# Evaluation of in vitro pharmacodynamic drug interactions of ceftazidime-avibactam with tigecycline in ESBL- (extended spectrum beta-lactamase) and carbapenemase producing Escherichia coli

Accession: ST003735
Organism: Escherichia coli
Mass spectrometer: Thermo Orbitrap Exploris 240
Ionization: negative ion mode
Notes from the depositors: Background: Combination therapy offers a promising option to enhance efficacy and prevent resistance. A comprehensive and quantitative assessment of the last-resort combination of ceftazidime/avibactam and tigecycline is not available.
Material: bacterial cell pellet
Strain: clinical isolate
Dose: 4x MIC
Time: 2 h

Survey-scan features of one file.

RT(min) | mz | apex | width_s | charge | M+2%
0.70 | 465.4681 | 8.4e5 | 4 | 1 | -
0.70 | 351.3273 | 5.4e5 | 6 | - | -
0.70 | 396.2187 | 4.8e5 | 4 | - | -
0.70 | 619.6397 | 4.3e5 | 4 | 1 | -
0.70 | 428.3751 | 4.0e5 | 4 | - | -
0.70 | 395.3900 | 3.7e5 | 5 | - | -
0.70 | 314.0779 | 2.7e5 | 4 | - | -
0.70 | 465.4315 | 2.4e5 | 6 | - | -
0.70 | 315.0757 | 2.2e5 | 6 | - | -
0.70 | 386.3283 | 2.1e5 | 3 | - | -
0.70 | 233.1912 | 2.1e5 | 4 | - | -
0.70 | 485.4216 | 2.1e5 | 4 | - | -
0.70 | 396.3490 | 2.0e5 | 3 | - | -
0.70 | 633.6556 | 1.9e5 | 3 | - | -
0.70 | 443.3745 | 1.8e5 | 4 | - | -
0.70 | 351.2333 | 1.8e5 | 3 | - | -
0.70 | 401.3643 | 1.7e5 | 4 | - | -
0.70 | 463.4524 | 1.7e5 | 3 | - | -
0.70 | 513.4891 | 1.5e5 | 4 | - | -
0.70 | 442.3907 | 1.4e5 | 4 | - | -
0.70 | 210.0788 | 1.4e5 | 4 | - | -
0.70 | 185.0834 | 1.4e5 | 4 | - | -
0.70 | 167.0379 | 1.3e5 | 4 | - | -
0.70 | 413.3278 | 1.3e5 | 2 | - | -
0.70 | 505.4993 | 1.2e5 | 4 | - | -
0.70 | 443.4109 | 1.2e5 | 4 | - | -
0.70 | 441.3957 | 1.2e5 | 3 | - | -
0.70 | 521.5307 | 1.2e5 | 3 | - | -
0.70 | 205.0733 | 1.1e5 | 6 | - | -
0.70 | 204.9349 | 1.0e5 | 6 | - | -
0.70 | 121.0297 | 9.5e4 | 29 | - | -
0.70 | 513.4528 | 8.8e4 | 3 | - | -
0.70 | 227.1053 | 8.4e4 | 5 | - | -
0.71 | 365.3431 | 1.9e6 | 5 | 1 | -
0.71 | 250.1451 | 1.7e6 | 4 | 1 | -
0.71 | 381.3744 | 1.6e6 | 5 | 1 | -
0.71 | 157.1236 | 1.2e6 | 6 | 1 | -
0.71 | 419.2305 | 9.6e5 | 6 | 1 | -
0.71 | 132.0569 | 6.4e5 | 6 | - | -
0.71 | 145.0521 | 6.1e5 | 2 | - | -
0.71 | 349.2422 | 5.7e5 | 6 | 1 | -
0.71 | 130.0412 | 4.9e5 | 2 | - | -
0.71 | 423.3851 | 4.2e5 | 3 | - | -
0.71 | 403.2355 | 4.0e5 | 8 | - | -
0.71 | 408.2063 | 3.9e5 | 6 | - | -
0.71 | 133.0521 | 3.8e5 | 6 | - | -
0.71 | 297.0472 | 2.7e5 | 6 | - | -
0.71 | 172.0631 | 2.7e5 | 6 | - | -
0.71 | 435.4212 | 2.6e5 | 4 | 1 | -
0.71 | 352.2135 | 2.6e5 | 10 | - | -
0.71 | 379.3588 | 2.5e5 | 4 | - | -
0.71 | 105.0460 | 2.3e5 | 6 | - | -
0.71 | 150.0675 | 2.2e5 | 6 | - | -
0.71 | 661.6865 | 2.1e5 | 4 | - | -
0.71 | 134.0361 | 2.1e5 | 5 | - | -
0.71 | 138.0674 | 1.9e5 | 5 | - | -
0.71 | 403.3435 | 1.7e5 | 2 | - | -
0.71 | 617.6241 | 1.7e5 | 4 | - | -
0.71 | 359.3172 | 1.6e5 | 2 | - | -
0.71 | 341.1799 | 1.6e5 | 3 | - | -
0.71 | 134.0725 | 1.5e5 | 6 | - | -
0.71 | 426.3595 | 1.4e5 | 4 | - | -
0.71 | 414.3596 | 1.3e5 | 3 | - | -
0.71 | 146.0725 | 1.3e5 | 6 | - | -
0.71 | 343.3223 | 1.3e5 | 4 | - | -
0.71 | 162.0675 | 1.2e5 | 5 | - | -
0.71 | 467.4110 | 1.2e5 | 3 | - | -
0.71 | 394.3778 | 1.1e5 | 3 | - | -
0.71 | 384.3124 | 1.1e5 | 2 | - | -
0.71 | 445.3905 | 9.6e4 | 3 | - | -
0.72 | 233.1549 | 1.7e6 | 5 | 1 | -
0.72 | 420.2510 | 1.4e6 | 4 | 1 | -
0.72 | 417.3228 | 1.1e6 | 4 | 1 | -
0.72 | 248.1657 | 1.0e6 | 5 | - | -
0.72 | 423.4213 | 1.0e6 | 5 | - | -
0.72 | 453.3954 | 9.5e5 | 5 | 1 | -
0.72 | 221.1548 | 7.4e5 | 6 | - | -
0.72 | 389.2916 | 7.2e5 | 4 | - | -
0.72 | 107.0364 | 6.9e5 | 8 | - | -
0.72 | 367.2319 | 5.7e5 | 5 | 1 | -
0.72 | 415.3071 | 5.5e5 | 6 | - | -
0.72 | 381.2476 | 4.0e5 | 5 | 1 | -
0.72 | 120.0569 | 3.8e5 | 4 | - | -
0.72 | 406.2354 | 3.7e5 | 7 | - | -
0.72 | 118.0412 | 3.6e5 | 4 | - | -
0.72 | 412.3438 | 3.5e5 | 6 | - | -
0.72 | 372.3125 | 3.4e5 | 4 | - | -
0.72 | 437.2411 | 3.3e5 | 6 | - | -
0.72 | 320.1619 | 2.9e5 | 4 | - | -
0.72 | 435.3151 | 2.5e5 | 2 | - | -
0.72 | 82.0299 | 2.5e5 | 7 | - | -
0.72 | 388.2251 | 2.2e5 | 4 | - | -
0.72 | 507.4785 | 2.2e5 | 4 | - | -
0.72 | 65.9986 | 2.2e5 | 6 | - | -
0.72 | 425.3639 | 1.9e5 | 7 | - | -
0.72 | 410.3284 | 1.7e5 | 3 | - | -
0.72 | 247.1705 | 1.7e5 | 2 | - | -
0.72 | 357.3017 | 1.6e5 | 4 | - | -
0.72 | 375.3125 | 1.5e5 | 2 | - | -
0.72 | 387.3488 | 1.4e5 | 4 | - | -
